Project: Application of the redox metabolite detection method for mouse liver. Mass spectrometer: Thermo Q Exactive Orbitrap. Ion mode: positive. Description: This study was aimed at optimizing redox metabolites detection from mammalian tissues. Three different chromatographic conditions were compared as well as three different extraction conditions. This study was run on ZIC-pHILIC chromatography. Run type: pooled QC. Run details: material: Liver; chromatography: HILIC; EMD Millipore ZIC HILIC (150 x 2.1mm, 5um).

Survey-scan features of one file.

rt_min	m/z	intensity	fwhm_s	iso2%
18.85	159.138	2.3e4	72	-
18.85	254.175	1.8e4	84	-
18.85	153.066	1.5e4	21	-
18.85	444.846	1.4e4	32	-
18.85	353.918	1.3e4	14	-
18.87	137.071	1.9e4	15	-
18.87	96.044	1.7e4	12	-
18.87	182.009	1.6e4	6	-
18.87	159.157	1.6e4	12	-
18.87	273.167	1.5e4	14	-
18.87	220.199	1.2e4	11	-
18.90	539.163	2.0e4	71	-
18.90	250.086	2.0e4	23	-
18.90	239.103	1.3e4	11	-
18.92	139.050	4.9e4	18	-
18.92	112.112	2.5e4	131	-
18.92	260.912	2.4e4	77	-
18.92	759.220	1.8e4	29	-
18.92	360.864	1.7e4	23	-
18.92	126.128	1.7e4	12	-
18.92	550.217	1.6e4	23	-
18.92	327.078	1.6e4	9	-
18.92	133.101	1.6e4	11	-
18.92	155.070	1.5e4	26	-
18.92	120.089	1.5e4	12	-
18.92	75.094	1.4e4	30	-
18.92	155.082	1.4e4	14	-
18.92	262.143	1.4e4	29	-
18.95	400.856	4.6e4	69	-
18.95	220.133	2.9e4	30	-
18.95	338.894	2.4e4	80	-
18.95	353.120	1.6e4	20	-
18.95	145.134	1.4e4	15	-
18.95	139.087	1.3e4	18	-
18.97	197.117	1.6e4	18	-
18.97	200.201	1.4e4	11	-
19.00	204.123	1.9e4	57	-
19.00	124.097	1.5e4	29	-
19.00	155.154	1.4e4	12	-
19.02	157.086	2.3e4	26	-
19.02	74.098	2.3e4	26	-
19.02	492.404	1.4e4	12	-
19.02	112.076	1.4e4	8	-
19.05	340.915	3.3e4	44	-
19.05	173.165	2.2e4	155	-
19.05	140.107	2.2e4	134	-
19.05	201.160	2.1e4	21	-
19.05	142.948	1.9e4	50	-
19.05	84.044	1.9e4	21	-
19.05	422.838	1.8e4	14	-
19.05	664.462	1.8e4	18	-
19.05	170.154	1.7e4	11	-
19.05	317.149	1.6e4	14	-
19.05	221.111	1.2e4	23	-
19.07	371.315	2.1e4	33	-
19.07	124.076	1.6e4	33	-
19.07	138.066	1.5e4	24	-
19.10	180.102	1.8e4	26	-
19.10	165.091	1.7e4	17	-
19.12	126.055	5.1e4	8	-
19.12	456.814	2.2e4	17	-
19.12	196.105	1.7e4	12	-
19.12	154.123	1.7e4	44	-
19.12	440.874	1.6e4	12	-
19.12	359.922	1.6e4	17	-
19.12	199.133	1.6e4	17	-
19.12	180.003	1.5e4	14	-
19.12	222.946	1.5e4	12	-
19.12	326.146	1.4e4	17	-
19.12	327.078	1.3e4	17	-
19.15	342.861	2.6e4	62	-
19.15	117.102	2.3e4	11	-
19.15	166.086	1.9e4	50	-
19.15	188.942	1.7e4	30	-
19.15	268.190	1.6e4	11	-
19.15	570.457	1.5e4	11	-
19.15	211.200	1.4e4	14	-
19.17	139.050	4.3e4	8	-
19.17	476.198	1.4e4	14	-
19.17	129.102	1.3e4	12	-
19.20	196.967	4.3e4	189	-
19.20	100.039	2.2e4	8	-
19.20	144.043	2.2e4	21	-
19.20	403.305	2.1e4	42	-
19.20	278.928	2.0e4	87	-
19.20	405.299	1.8e4	21	-
19.20	686.200	1.8e4	44	-
19.20	193.122	1.7e4	14	-
19.20	416.871	1.7e4	18	-
19.20	145.019	1.7e4	15	-
19.23	344.887	2.0e4	29	-
19.23	444.846	1.5e4	21	-
19.25	244.190	2.0e4	44	-
19.28	164.930	3.1e4	81	-
19.28	74.099	3.0e4	8	-
19.28	184.133	2.0e4	56	-
19.28	140.959	2.0e4	41	-
19.28	251.046	1.8e4	17	-
19.28	182.009	1.7e4	14	-
19.28	126.066	1.3e4	9	-
19.30	98.984	3.9e4	30	-
19.30	234.149	1.7e4	48	-
19.30	440.837	1.7e4	15	-
19.30	208.133	1.6e4	38	-
19.33	298.922	2.3e4	65	-
19.33	114.055	1.7e4	29	-
19.33	164.107	1.6e4	29	-
19.33	460.823	1.5e4	9	-
19.35	215.164	3.0e4	158	-
19.35	183.138	2.0e4	80	-
19.35	462.856	1.6e4	23	-
19.35	221.138	1.4e4	18	-
19.38	200.951	2.6e4	66	-
19.38	203.223	2.1e4	75	-
19.38	200.201	2.1e4	15	-
19.38	220.199	1.8e4	15	-
19.38	284.867	1.7e4	21	-
19.38	185.092	1.6e4	17	-
19.40	157.085	2.5e4	20	-
19.40	136.076	2.5e4	42	-
19.40	302.869	1.6e4	11	-
19.43	121.101	2.0e4	27	-
19.43	120.089	1.6e4	18	-
19.43	179.128	1.6e4	8	-
19.43	526.431	1.5e4	23	-
19.43	152.107	1.4e4	36	-
19.43	159.157	1.3e4	15	-
19.43	161.093	1.2e4	15	-
19.45	202.934	2.9e4	48	-
19.45	164.136	2.2e4	151	-
19.45	87.044	2.2e4	33	-
19.48	499.205	2.2e4	63	-
19.48	127.087	1.8e4	39	-
19.48	173.081	1.8e4	24	-
19.48	153.066	1.6e4	17	-
19.48	664.462	1.6e4	9	-
19.48	166.046	1.4e4	23	-
19.48	182.009	1.3e4	11	-
19.48	84.044	1.3e4	17	-
19.48	240.943	1.3e4	18	-
19.50	366.869	3.4e4	54	-
19.50	214.939	2.8e4	116	-
19.50	384.879	2.7e4	48	-
19.50	428.843	2.2e4	48	-
19.50	484.841	2.0e4	36	-
19.50	137.071	1.8e4	27	-
19.50	100.024	1.5e4	42	-
19.50	90.055	1.3e4	12	-
19.53	74.098	4.1e4	14	-
19.53	332.900	2.6e4	41	-
19.53	251.070	2.5e4	18	-
19.53	121.086	1.9e4	38	-
19.53	226.904	1.8e4	9	-
19.53	386.875	1.8e4	9	-
19.53	195.138	1.8e4	48	-
19.53	324.859	1.8e4	8	-
19.53	157.086	1.7e4	6	-
19.53	180.102	1.7e4	15	-
19.53	482.404	1.7e4	14	-
19.53	124.097	1.7e4	14	-
19.55	348.878	2.8e4	51	-
19.55	108.044	2.1e4	118	-
19.55	163.112	2.0e4	48	-
19.55	422.838	2.0e4	26	-
19.55	237.169	2.0e4	66	-
19.55	196.105	1.8e4	33	-
19.55	124.059	1.7e4	33	-
19.55	251.047	1.7e4	8	-
19.55	112.076	1.6e4	23	-
19.55	346.883	1.4e4	20	-
19.58	546.793	5.5e4	45	-
19.58	322.879	4.3e4	60	-
19.58	240.930	4.0e4	62	-
19.58	98.984	2.9e4	9	-
19.58	464.882	2.2e4	27	-
19.58	654.828	2.1e4	12	-
19.58	203.053	2.1e4	69	-
19.58	200.128	2.0e4	38	-
19.58	136.076	1.8e4	11	-
19.58	203.143	1.4e4	9	-
19.58	143.118	1.3e4	17	-
19.60	126.055	5.5e4	32	-
19.60	139.050	5.1e4	9	-
19.60	280.911	3.5e4	33	-
19.60	658.773	3.0e4	29	-
19.60	530.828	2.9e4	26	-
19.60	398.872	2.5e4	51	-
19.60	486.864	2.2e4	32	-
19.60	124.076	2.2e4	14	-
19.60	494.815	2.0e4	29	-
19.60	472.833	1.8e4	14	-
19.60	146.081	1.8e4	62	-
19.60	466.827	1.8e4	26	-
19.60	145.122	1.7e4	17	-
19.60	398.884	1.7e4	26	-
19.60	425.287	1.6e4	39	-
19.60	221.138	1.5e4	18	-
19.60	152.071	1.4e4	30	-
19.63	286.928	6.3e4	36	-
19.63	284.920	5.7e4	50	-
19.63	388.851	3.4e4	62	-
19.63	592.802	2.9e4	27	-
19.63	175.131	2.0e4	17	-
19.65	586.785	4.7e4	32	-
19.65	557.246	4.4e4	35	-
19.65	457.158	3.1e4	190	-
19.65	312.907	1.9e4	41	-
19.65	112.095	1.8e4	30	-
19.65	186.912	1.7e4	39	-
19.65	204.123	1.7e4	21	-
19.65	277.179	1.5e4	26	-
19.65	285.200	1.5e4	8	-
19.65	294.206	1.5e4	29	-
19.68	280.923	2.6e4	50	-
19.68	346.894	2.6e4	42	-
19.68	226.097	2.4e4	45	-
19.68	636.790	2.2e4	11	-
19.68	221.074	2.1e4	8	-
19.68	592.827	1.9e4	21	-
19.68	418.871	1.9e4	20	-
19.68	406.861	1.8e4	9	-
19.68	760.219	1.3e4	14	-
19.68	145.134	1.2e4	9	-
19.70	306.902	3.8e4	56	-
19.70	450.851	2.9e4	50	-
19.70	550.811	2.2e4	45	-
19.70	182.024	2.1e4	83	-
19.73	252.928	6.3e4	41	-
19.73	358.892	4.0e4	39	-
19.73	652.757	3.6e4	41	-
19.73	98.984	3.4e4	14	-
19.73	88.112	1.6e4	12	-
19.73	538.805	1.5e4	17	-
19.75	128.948	2.7e4	27	-
19.75	480.821	2.6e4	29	-
19.75	464.844	2.5e4	30	-
19.75	89.071	1.9e4	24	-
19.75	155.154	1.8e4	20	-
19.75	124.059	1.8e4	17	-
19.75	157.085	1.6e4	15	-
19.78	424.864	5.8e4	35	-
19.78	139.050	5.7e4	17	-
19.78	402.882	5.6e4	39	-
19.78	206.943	4.9e4	51	-
19.78	352.899	2.7e4	30	-
19.78	128.958	2.1e4	14	-
19.78	154.123	1.8e4	20	-
19.78	570.846	1.7e4	29	-
19.78	133.101	1.7e4	59	-
19.78	226.904	1.7e4	15	-
19.78	200.201	1.5e4	15	-
19.78	164.107	1.4e4	17	-
19.80	454.842	5.3e4	38	-
19.80	296.918	4.7e4	32	-
19.80	412.867	2.7e4	39	-
19.80	354.895	2.6e4	36	-
19.80	420.866	2.4e4	32	-
19.80	272.915	2.1e4	30	-
19.80	96.044	1.7e4	45	-
19.80	152.071	1.6e4	14	-
19.83	552.811	6.7e4	36	-
19.83	292.908	5.2e4	51	-
19.83	508.846	3.0e4	32	-
19.83	235.921	2.5e4	39	-
19.83	136.076	1.7e4	11	-
19.85	692.748	2.4e4	33	-
19.85	438.378	2.2e4	23	-
19.85	194.154	1.7e4	9	-
19.85	170.154	1.5e4	14	-
19.85	125.037	1.4e4	33	-
19.85	235.080	1.2e4	14	-
19.88	314.903	6.2e4	36	-
19.88	129.957	4.2e4	57	-
19.88	261.121	3.4e4	44	-
19.88	358.879	2.6e4	42	-
19.88	126.128	1.8e4	32	-
19.88	100.039	1.7e4	23	-
19.88	550.217	1.6e4	39	-
19.88	188.942	1.6e4	14	-
19.88	344.887	1.5e4	9	-
19.90	130.958	3.4e4	23	-
19.90	155.070	1.9e4	47	-
19.90	230.139	1.6e4	11	-
19.90	288.195	1.5e4	24	-
19.90	140.959	1.5e4	21	-
19.93	262.912	2.5e4	47	-
19.93	173.081	1.6e4	14	-
19.93	371.315	1.5e4	20	-
19.93	759.219	1.5e4	9	-
19.95	297.925	2.4e4	12	-
19.95	268.190	1.9e4	44	-
19.95	502.812	1.9e4	44	-
19.95	145.019	1.8e4	23	-
19.95	142.006	1.5e4	26	-
19.95	406.861	1.4e4	9	-
19.95	127.050	1.3e4	17	-
19.95	167.143	1.3e4	14	-
19.98	137.025	1.8e4	29	-
19.98	580.322	1.7e4	20	-
19.98	351.937	1.6e4	27	-
19.98	180.044	1.4e4	17	-
20.00	620.435	1.9e4	29	-
20.00	150.091	1.6e4	50	-
20.00	326.147	1.3e4	11	-
20.03	462.819	2.9e4	51	-
20.03	273.167	2.3e4	60	-
20.03	164.128	2.3e4	24	-
20.03	124.076	2.0e4	26	-
20.03	422.838	1.8e4	27	-
20.03	416.373	1.7e4	21	-
20.03	184.133	1.7e4	12	-
20.05	187.097	2.0e4	44	-
20.05	193.122	2.0e4	48	-
20.05	532.384	1.8e4	35	-
20.05	137.071	1.7e4	17	-
20.05	116.016	1.7e4	17	-
20.05	664.461	1.4e4	11	-
20.05	175.096	1.4e4	21	-
20.08	396.848	3.9e4	32	-
20.08	482.405	1.9e4	11	-
20.08	204.123	1.8e4	29	-
20.08	165.091	1.8e4	11	-
20.08	302.902	1.7e4	21	-
20.08	247.226	1.7e4	30	-
20.08	562.767	1.6e4	18	-
20.08	312.891	1.3e4	17	-
20.11	334.873	3.5e4	30	-
20.11	430.823	2.4e4	24	-
20.11	177.112	2.1e4	42	-
20.11	125.060	2.1e4	23	-
20.11	180.102	1.9e4	18	-
20.11	75.093	1.8e4	35	-
20.11	568.784	1.7e4	17	-
20.11	170.154	1.4e4	11	-
20.13	268.902	2.1e4	23	-
20.13	87.044	1.8e4	38	-
20.13	340.915	1.6e4	15	-
20.13	166.046	1.5e4	29	-
20.16	456.811	2.1e4	27	-
20.16	418.856	1.8e4	11	-
20.16	220.199	1.5e4	23	-
20.16	476.198	1.4e4	11	-
20.16	470.816	1.3e4	8	-
20.18	324.859	6.7e4	21	-
20.18	356.855	5.9e4	24	-
20.18	98.984	3.5e4	27	-
20.18	390.830	3.3e4	27	-
20.18	121.101	2.0e4	24	-
20.18	221.138	1.8e4	59	-
20.18	438.378	1.7e4	35	-
20.18	175.112	1.6e4	11	-
20.18	96.044	1.6e4	12	-
20.18	210.112	1.5e4	18	-
20.21	195.983	2.6e4	44	-
20.21	244.190	2.4e4	42	-
20.21	227.200	1.8e4	15	-
20.21	434.830	1.8e4	15	-
20.21	252.890	1.7e4	11	-
20.21	152.071	1.7e4	20	-
20.21	161.093	1.7e4	12	-
20.21	256.904	1.7e4	12	-
20.23	478.793	2.2e4	21	-
20.23	404.824	1.8e4	20	-
20.23	218.042	1.8e4	12	-
20.23	118.065	1.6e4	21	-
20.23	405.299	1.6e4	30	-
20.23	230.139	1.3e4	11	-
20.23	172.141	1.1e4	17	-
20.26	258.888	2.8e4	38	-
20.26	255.232	1.4e4	18	-
20.28	114.055	1.7e4	51	-
20.28	240.096	1.6e4	27	-
20.28	382.843	1.6e4	11	-
20.28	156.077	1.2e4	14	-
20.31	494.767	2.1e4	36	-
20.31	356.890	1.8e4	39	-
20.31	145.122	1.6e4	29	-
20.31	254.175	1.5e4	23	-
20.31	155.154	1.2e4	15	-
20.33	112.076	2.0e4	17	-
20.33	322.295	1.8e4	14	-
20.36	268.863	2.7e4	42	-
20.36	354.826	2.4e4	38	-
20.36	213.185	2.1e4	47	-
20.36	573.220	1.9e4	44	-
20.36	127.087	1.8e4	24	-
20.36	183.138	1.7e4	20	-
20.36	212.149	1.3e4	14	-
20.38	157.086	2.3e4	33	-
20.38	211.200	2.1e4	74	-
20.38	194.154	2.1e4	41	-
20.38	240.886	1.7e4	20	-
20.38	127.050	1.5e4	8	-
20.38	284.875	1.3e4	36	-
20.38	332.331	1.3e4	15	-
20.38	212.080	1.2e4	24	-
20.41	125.037	1.8e4	30	-
20.41	165.091	1.6e4	27	-
20.41	221.074	1.5e4	33	-
20.43	428.796	2.8e4	36	-
